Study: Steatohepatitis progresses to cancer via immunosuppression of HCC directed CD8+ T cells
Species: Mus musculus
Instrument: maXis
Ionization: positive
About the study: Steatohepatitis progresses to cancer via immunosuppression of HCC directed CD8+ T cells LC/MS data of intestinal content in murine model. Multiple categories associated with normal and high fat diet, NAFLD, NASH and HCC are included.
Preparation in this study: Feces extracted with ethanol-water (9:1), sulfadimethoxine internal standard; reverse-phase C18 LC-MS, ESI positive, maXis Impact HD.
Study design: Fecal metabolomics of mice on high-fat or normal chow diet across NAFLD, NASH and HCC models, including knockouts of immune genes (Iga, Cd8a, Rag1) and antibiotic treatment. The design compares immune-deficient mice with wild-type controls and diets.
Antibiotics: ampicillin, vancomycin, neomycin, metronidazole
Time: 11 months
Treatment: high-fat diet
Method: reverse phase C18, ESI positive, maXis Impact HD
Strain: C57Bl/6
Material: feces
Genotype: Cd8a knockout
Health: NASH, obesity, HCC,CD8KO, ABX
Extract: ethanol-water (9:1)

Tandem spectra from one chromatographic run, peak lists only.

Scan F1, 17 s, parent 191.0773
LARGE [above 33% of base peak]: 191.0771
MEDIUM [8-33%]: 122.9234
SMALL [below 8%]: 84.9605 90.9759 106.9521 131.0876 132.1035 134.0232 135.0220 149.9911 164.0264 172.0603 173.0240 174.9999 189.1239 189.1649

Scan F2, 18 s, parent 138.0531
LARGE [above 33% of base peak]: 138.0529
SMALL [below 8%]: 81.0669 95.0598 96.0780 98.9760 121.0372 130.0708 130.0968

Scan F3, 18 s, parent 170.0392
LARGE [above 33% of base peak]: 152.0316 170.0401
MEDIUM [8-33%]: 81.0364 161.0917
SMALL [below 8%]: 84.9576 85.0272 88.9494 102.9649 105.0057 121.9739 124.0263 125.0667 127.0913 129.1070 130.9629 144.0004 145.9744 147.0336 151.0462 152.0692 152.9429 152.9969 162.0083 162.1203 165.0333 166.9847

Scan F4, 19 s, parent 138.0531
LARGE [above 33% of base peak]: 138.0532
SMALL [below 8%]: 84.0364 92.8594 95.0600 98.9797 121.0396 134.9959

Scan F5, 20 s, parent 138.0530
LARGE [above 33% of base peak]: 138.0519
SMALL [below 8%]: 95.0574 97.0381 98.9738 110.0396 116.9880 121.0367 122.0433

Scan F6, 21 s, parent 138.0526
LARGE [above 33% of base peak]: 138.0535
MEDIUM [8-33%]: 121.0399
SMALL [below 8%]: 85.0841 93.0480 114.0850 119.0381 122.0428 130.0869 134.9963 136.0579

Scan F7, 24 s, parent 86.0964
LARGE [above 33% of base peak]: 86.0966
MEDIUM [8-33%]: 84.9585 86.0592

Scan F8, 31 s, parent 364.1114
LARGE [above 33% of base peak]: 362.1897 364.1080
MEDIUM [8-33%]: 86.0965 106.0496 138.0537 151.9631 154.0854 167.0178 173.0552 183.0871 199.0814 199.9987 203.0532 213.0655 215.1057 215.1397 219.1461 231.0622 231.0904 234.0298 259.0928 261.0674 263.0673 265.1631 268.0321 281.0789 344.1595 345.0674

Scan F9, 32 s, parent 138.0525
LARGE [above 33% of base peak]: 138.0521
MEDIUM [8-33%]: 114.0904 121.0397 134.9967
SMALL [below 8%]: 83.0062 84.0802 93.0763 96.0598 98.0805 98.9771 110.0322 112.0859 113.0524 116.0670 119.0354 121.0649 122.0261 127.0408 128.0220 130.1132 131.0940

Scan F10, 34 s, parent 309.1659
LARGE [above 33% of base peak]: 130.0850 294.1042 309.1670
MEDIUM [8-33%]: 128.0361 128.0684 130.0511 132.1036 143.0551 149.1344 159.0755 175.1197 176.0623 176.0906 184.0602 212.0746 213.1247 219.0178 228.0831 248.0948 263.2395 265.2548 273.1428 274.1515 275.0378 276.0896 282.1489 291.1521 293.1029

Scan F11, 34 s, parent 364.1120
LARGE [above 33% of base peak]: 132.1044 231.0891 362.0891 362.1743 364.1106
MEDIUM [8-33%]: 106.0505 122.0596 129.1022 138.0557 147.1107 159.0257 172.0865 176.0644 182.0751 197.9998 201.0270 203.0475 221.0166 243.1315 258.1110 259.0898 267.0645 291.0701 337.0417 340.1000 345.1799 346.1612 347.1009

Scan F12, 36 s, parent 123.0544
LARGE [above 33% of base peak]: 123.0533
MEDIUM [8-33%]: 95.0479
SMALL [below 8%]: 94.0630 119.0244 121.0054

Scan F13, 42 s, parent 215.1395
LARGE [above 33% of base peak]: 215.1416
MEDIUM [8-33%]: 198.0753
SMALL [below 8%]: 84.0460 84.9547 85.0268 95.9635 101.1052 116.0697 118.0883 129.0673 142.0318 143.0588 143.1185 144.1051 147.0726 147.1127 148.0864 154.1260 154.9314 162.9899 173.0572 187.0585 191.0441 196.1052 197.0836 197.1086 198.1126 208.1140

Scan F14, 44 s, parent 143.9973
LARGE [above 33% of base peak]: 84.9594 98.9743
MEDIUM [8-33%]: 99.9704 102.9698 116.9851 117.9790 125.9832 127.0235 134.9933 139.0404
SMALL [below 8%]: 84.0788 112.1082 118.9729 119.9759 143.9963

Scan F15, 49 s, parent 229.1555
LARGE [above 33% of base peak]: 229.1541
MEDIUM [8-33%]: 129.1040 159.0785 184.0973 187.0739
SMALL [below 8%]: 84.0441 86.0951 87.1033 112.0472 129.0522 143.0747 148.0766 152.0875 163.9616 165.9587 173.1116 176.9857 179.0322 181.0498 185.0905 185.1305 186.9942 199.0558 212.0963 213.0974 221.9422 222.0155 222.1307

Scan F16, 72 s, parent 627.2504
LARGE [above 33% of base peak]: 204.0879 274.0903
MEDIUM [8-33%]: 126.0563 138.0552 143.1181 144.0662 145.0479 152.0569 152.0776 166.0854 167.0369 178.0508 186.0743 189.0912 197.0490 214.0686 233.1583 240.1426 244.1021 256.0789 292.1080 293.1161 295.0608 306.1701 385.1758 486.2771 495.1754 625.2942

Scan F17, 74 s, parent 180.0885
LARGE [above 33% of base peak]: 180.0891
MEDIUM [8-33%]: 86.0994 136.0758 147.1106 157.9740 165.0518
SMALL [below 8%]: 84.0807 86.0098 101.1045 123.0490 129.1029 129.9818 130.0863 131.0894 135.0309 135.0701 147.0417 148.1148 150.0482 155.9739 158.0773 158.0984 161.9430 162.0142 162.0873 167.0921 174.1025 175.1183

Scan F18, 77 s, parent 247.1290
LARGE [above 33% of base peak]: 84.0439 118.0879 247.1324
MEDIUM [8-33%]: 86.0972 88.0404 120.0810 129.0691 130.0485 175.1153 184.0996 187.1078 189.1172 201.1212 230.1021
SMALL [below 8%]: 104.0555 118.9842 119.0666 138.1311 147.1159 156.1031 166.0896 185.0755 185.0958 202.0579 212.0916 229.1142 229.1565 234.1439

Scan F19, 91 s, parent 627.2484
LARGE [above 33% of base peak]: 204.0860 274.0925 292.1031
MEDIUM [8-33%]: 121.0276 126.0568 138.0542 144.0700 151.0389 167.0358 179.0370 186.0758 256.0813 275.0952 306.1695 495.1834
SMALL [below 8%]: 116.0723 136.0403 166.0521 168.0675 172.0579 189.0859 196.0613 197.0430 214.0693 215.0584 232.0767 342.1334 509.2402

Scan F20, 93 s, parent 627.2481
LARGE [above 33% of base peak]: 204.0881 274.0916 292.1045
MEDIUM [8-33%]: 121.0288 126.0572 138.0551 144.0666 151.0418 167.0347 179.0329 197.0450 256.0803 275.0977 293.1076 306.1654 509.2453
SMALL [below 8%]: 85.0272 96.0442 122.0342 161.0947 168.0681 186.0770 189.0874 196.0600 214.0732 389.2434 495.1867 591.2780

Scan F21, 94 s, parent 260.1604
LARGE [above 33% of base peak]: 86.0958 129.1025 147.1139 197.1272 243.1354 260.1567
MEDIUM [8-33%]: 83.0598 84.0448 84.0817 85.0294 87.0994 102.0533 116.0715 129.0646 130.0703 130.0867 132.1018 136.0781 140.0712 145.0503 158.0936 161.0760 171.1119 175.1234 196.1496 204.1360 242.1508 245.1200

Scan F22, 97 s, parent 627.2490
LARGE [above 33% of base peak]: 274.0920 292.1030
MEDIUM [8-33%]: 121.0276 126.0551 167.0338 186.0773 197.0442 204.0871 275.0961 306.1680
SMALL [below 8%]: 138.0528 144.0668 161.0926 168.0678 179.0336 184.0603 187.0805 214.0704 215.0566 232.0821 256.0830 293.1056 366.1407 405.1955 509.2504 510.2509 591.2697

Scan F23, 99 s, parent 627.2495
LARGE [above 33% of base peak]: 274.0927 292.1035
MEDIUM [8-33%]: 126.0549 167.0349 186.0780 197.0464 204.0872 256.0807 275.0947
SMALL [below 8%]: 121.0285 138.0547 150.0550 168.0685 178.0490 179.0366 189.0873 196.0615 214.0754 215.0549 227.1050 232.0826 293.1093 306.1654 307.1711 366.1404 495.1797 509.2456

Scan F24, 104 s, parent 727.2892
LARGE [above 33% of base peak]: 274.0938 292.1037
MEDIUM [8-33%]: 121.0298 126.0545 167.0357 168.0658 181.0617 186.0767 197.0453 204.0852 214.0679 232.0812 275.0958 293.1028 300.1196 399.1870 417.1962 506.2433 657.2354 709.3268
SMALL [below 8%]: 138.0563 144.0652 196.0613 201.1251 215.0546 256.0815 495.1792 658.2366

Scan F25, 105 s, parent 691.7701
LARGE [above 33% of base peak]: 274.0923 292.1031
MEDIUM [8-33%]: 121.0285 126.0536 138.0557 167.0364 179.0329 197.0441 204.0869 275.0963 435.2083 638.2906
SMALL [below 8%]: 144.0687 168.0654 186.0764 199.0722 203.1039 205.0877 214.0705 215.0565 219.1348 232.0817 256.0847 276.0949 282.1104 293.1075 366.1376 639.2872

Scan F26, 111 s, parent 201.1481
LARGE [above 33% of base peak]: 86.0965 175.1193 201.1471
MEDIUM [8-33%]: 199.1812
SMALL [below 8%]: 84.0808 110.0706 156.1134 158.0915

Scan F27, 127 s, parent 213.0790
LARGE [above 33% of base peak]: 87.0264 106.0651 115.0202 160.0425 163.0873
MEDIUM [8-33%]: 110.0763 120.0774 132.0818 133.0322 136.0733 146.0639 147.0740 151.0834 157.0758 161.0467 164.0852 173.0739 175.0849 176.0916 182.0674 183.0785 187.0796 190.0782 191.0822 192.0861 201.0650 209.0921 213.0827

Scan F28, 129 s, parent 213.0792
LARGE [above 33% of base peak]: 106.0645 115.0217 160.0443 163.0896
MEDIUM [8-33%]: 86.0943 87.0247 107.0672 114.0374 118.0649 128.0535 132.0809 133.0275 139.0862 142.0276 143.1195 157.0764 164.0871 166.0737 173.0833 182.0694 183.0746 190.0764 191.0815 196.0866 202.0774 204.0726 209.0946 213.0829

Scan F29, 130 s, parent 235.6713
LARGE [above 33% of base peak]: 86.0961 199.1795
MEDIUM [8-33%]: 129.1052 130.0871 147.1121 200.1860 211.1455 227.1775
SMALL [below 8%]: 84.0810 101.1085 110.0718 118.0611 126.0922 148.1163 173.1279 178.1068 181.0881 181.1767 183.1480 187.1436 188.1347 198.0926 201.0756 212.1209 219.1257 226.1594 234.1387

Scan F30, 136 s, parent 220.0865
LARGE [above 33% of base peak]: 106.0642 115.0205 120.0796 160.0434 175.0855 177.1034 209.0925
MEDIUM [8-33%]: 87.0257 107.0696 114.0370 114.0523 121.0829 132.0782 133.0330 146.0600 147.0527 147.0952 157.0774 162.0368 164.0697 172.1139 173.0706 174.0620 175.1195 190.0761 192.0654 197.0845 205.0980

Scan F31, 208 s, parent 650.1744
LARGE [above 33% of base peak]: 462.2663 516.1786 533.1877 534.1965 551.1993 552.2057
MEDIUM [8-33%]: 120.0792 159.0926 337.2533 463.2702 480.2714 500.1554 515.1791 517.1926 535.1998 536.1890 553.2045 554.2144 570.2184 631.1512 648.2905
SMALL [below 8%]: 126.0219 209.1361 228.1371 290.0147 488.1568 514.1775 572.2356

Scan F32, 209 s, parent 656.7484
LARGE [above 33% of base peak]: 462.2674 480.2761 498.2848
MEDIUM [8-33%]: 201.0702 208.0621 213.1693 319.2419 324.1378 337.2477 381.1631 463.2723 464.2585
SMALL [below 8%]: 120.0799 175.0910 191.0892 199.1513 211.1438 215.1387 227.1395 229.1247 307.1075 334.1205 338.2565 499.2923 514.2235 524.1951 541.2479 653.8211

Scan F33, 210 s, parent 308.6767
LARGE [above 33% of base peak]: 168.1390 196.1341
MEDIUM [8-33%]: 120.0815 223.1559 251.1497
SMALL [below 8%]: 110.0702 118.0860 178.1352 236.1415 241.1368 299.6720 300.1732

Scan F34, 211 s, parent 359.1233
LARGE [above 33% of base peak]: 160.0431 324.1373
MEDIUM [8-33%]: 106.0652 114.0387 161.0459 174.0603 191.0830 199.1815 227.1763 333.0920 337.1287
SMALL [below 8%]: 86.0970 87.0266 115.0221 116.0716 128.0528 162.0384 173.0717 175.0863 201.0676 254.0886 259.0729 279.1154 307.1099 325.1412 329.1152 334.0925 350.1175

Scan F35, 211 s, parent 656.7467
LARGE [above 33% of base peak]: 324.1399 337.2531 462.2670 480.2745 498.2877
MEDIUM [8-33%]: 126.0230 174.0575 191.0860 208.0684 227.1431 333.0914 338.2557 463.2660 481.2791 499.2889 514.2120
SMALL [below 8%]: 106.0655 160.0417 175.0878 199.1498 201.0666 209.1328 215.1386 307.1092 319.2458 334.1179 515.2142 524.1958

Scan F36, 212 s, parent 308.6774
LARGE [above 33% of base peak]: 168.1396 196.1347
MEDIUM [8-33%]: 120.0809
SMALL [below 8%]: 110.0701 118.0866 160.0442 197.1363 223.1546 251.1480

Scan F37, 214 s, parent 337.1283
LARGE [above 33% of base peak]: 160.0439
MEDIUM [8-33%]: 87.0266 106.0650 114.0370 115.0203 174.0583 201.0652 324.1372 333.0883 337.1247
SMALL [below 8%]: 116.0672 120.0804 123.0276 132.1003 136.0733 139.0898 147.0792 173.0715 175.1197 189.0704 191.0832 230.0915 279.1097 303.1654 307.1138 325.1456 329.1179 334.0914

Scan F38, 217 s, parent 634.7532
LARGE [above 33% of base peak]: 462.2678 480.2753 536.2371
MEDIUM [8-33%]: 106.0657 126.0223 175.0909 185.1320 191.0857 199.1472 201.0649 208.0654 209.1356 276.1318 319.2445 324.1366 328.1551 333.0909 337.2549 463.2729 476.2432 481.2835 498.2896 500.2052 514.2093 518.2205 524.2053 537.2370 554.2450

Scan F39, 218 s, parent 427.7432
LARGE [above 33% of base peak]: 427.7427
MEDIUM [8-33%]: 86.0965 110.0708 120.0810 130.0497 160.0411 183.1532 199.1770 201.1292 213.1004 213.1270 249.1476 255.1532 295.1450 355.2230 369.2023
SMALL [below 8%]: 127.0488 129.1024 136.0777 164.0377 173.1299 211.1462 213.1608 231.1501 267.1074 272.1683 394.1996 426.1938

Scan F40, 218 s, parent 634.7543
LARGE [above 33% of base peak]: 337.2525 462.2676 480.2792 536.2375 537.2346
MEDIUM [8-33%]: 120.0792 126.0216 128.0542 136.0756 159.0905 191.0846 199.1465 209.1375 227.1447 307.1084 319.2378 324.1360 325.1402 333.0889 463.2704 481.2849 498.2921 499.2871 500.2169 514.2122 515.2139 518.2264 536.1884

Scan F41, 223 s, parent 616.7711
LARGE [above 33% of base peak]: 126.0229 462.2658 480.2772 498.2857
MEDIUM [8-33%]: 106.0657 145.1028 159.1156 160.0445 173.1297 174.0607 191.0843 199.1822 201.0649 227.1779 229.1548 324.1386 333.0948 334.1245 337.2509 355.2650 463.2696 481.2792 514.2059 520.2707 536.2574
SMALL [below 8%]: 136.0760 325.1453 338.2556

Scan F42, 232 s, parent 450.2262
LARGE [above 33% of base peak]: 120.0815 191.1198 341.1725
MEDIUM [8-33%]: 86.1006 113.0982 116.0729 121.0861 122.0264 130.0491 133.1050 157.0918 159.0962 160.0463 172.1173 175.1174 201.1290 213.0892 219.1130 235.1077 277.2182 341.6692 360.1681 413.3131 432.2438 433.3361 448.2093 448.2493 448.7239

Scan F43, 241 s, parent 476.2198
LARGE [above 33% of base peak]: 213.1241
MEDIUM [8-33%]: 86.0960 117.0376 214.1252 249.1660 267.1792 462.2717
SMALL [below 8%]: 116.0725 120.0805 122.0266 126.0224 130.0499 159.1188 163.1067 164.0397 171.1152 189.1302 208.0623 215.1280 253.1466 286.1104 299.1390 313.1750 337.2522 451.1760 460.2483 474.2563 474.3372

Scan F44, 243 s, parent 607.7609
LARGE [above 33% of base peak]: 126.0225 160.0429 462.2698 480.2766 540.1894
MEDIUM [8-33%]: 86.0949 106.0648 136.0776 159.1199 175.0891 189.0656 201.0642 201.1206 229.1572 231.0789 259.0674 333.0916 334.0950 350.1160 355.2630 364.1312 463.2712 481.2802 494.2724 498.2904 605.2789 605.3629 605.7552

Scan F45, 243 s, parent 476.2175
LARGE [above 33% of base peak]: 213.1243
MEDIUM [8-33%]: 126.0212 164.0368 267.1748
SMALL [below 8%]: 86.0972 117.0359 120.0815 130.0509 160.0433 161.1375 211.1105 214.1277 215.1358 227.1780 249.1653 313.1786 337.2557 462.2632 474.2795 476.2201

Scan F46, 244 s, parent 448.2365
LARGE [above 33% of base peak]: 120.0819 136.0763 145.1023 191.1191 293.2114 341.1688 341.6687 428.2119 446.3062 448.2398
MEDIUM [8-33%]: 86.0964 114.0389 121.0826 122.0263 130.0507 159.0767 160.0446 173.0937 199.1414 201.0579 213.0872 219.1158 249.1703 313.2191 337.2158 411.2924 429.2082 429.2951

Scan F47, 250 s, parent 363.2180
LARGE [above 33% of base peak]: 363.2144
MEDIUM [8-33%]: 86.0917 99.0439 120.0823 121.0665 122.0272 123.0774 131.0851 139.0761 159.0915 159.1165 163.1107 164.0691 167.0330 177.0918 183.0729 185.1380 187.0921 195.0989 210.1145 213.1240 287.0923 301.1866 309.1876 345.2048 346.1581 361.1709 361.1989

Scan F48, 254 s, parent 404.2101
LARGE [above 33% of base peak]: 130.0505
MEDIUM [8-33%]: 86.0944 120.0796 164.0390 223.1703 386.1911 402.1917 402.2820 404.2058
SMALL [below 8%]: 84.0448 93.0660 107.0868 118.0887 119.0854 122.0309 131.0570 132.0529 145.0966 149.1345 160.0450 161.1297 193.1600 241.1950 251.1504 308.1729 385.1882 387.2166 389.2181

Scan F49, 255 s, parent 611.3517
LARGE [above 33% of base peak]: 86.0954 120.0820 136.0768 167.0774 183.1491 185.0922 187.1069 211.1458 229.1527 230.1569 337.2466 383.2296 395.2267 462.2651 463.2740 470.2637 480.2767 498.2961 608.8056 609.2806 611.3502
MEDIUM [8-33%]: 126.0206 169.1020 207.1180 241.2011 255.1081 499.2783 550.2307

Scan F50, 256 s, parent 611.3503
LARGE [above 33% of base peak]: 120.0851 126.0247 136.0775 160.0416 167.0796 199.1783 207.1166 229.1550 286.1792 298.1793 383.2257 462.2688 463.2274 463.2718 470.2653 480.2741 498.2922 508.3102 533.3182 545.8024 569.2131 588.2197 608.3412
MEDIUM [8-33%]: 106.0644 337.2519 567.1542 602.8563 609.3293

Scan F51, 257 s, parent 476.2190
LARGE [above 33% of base peak]: 213.1246
MEDIUM [8-33%]: 117.0371 186.0926 214.0894 214.1262 267.1771 361.1585 458.1950 462.2695
SMALL [below 8%]: 81.0701 116.0730 122.0293 126.0217 161.0959 162.0224 164.0372 185.1339 209.1346 213.0869 213.1592 215.1362 268.1736 269.1904 337.2565 460.2522 474.2578 474.3362 476.2260
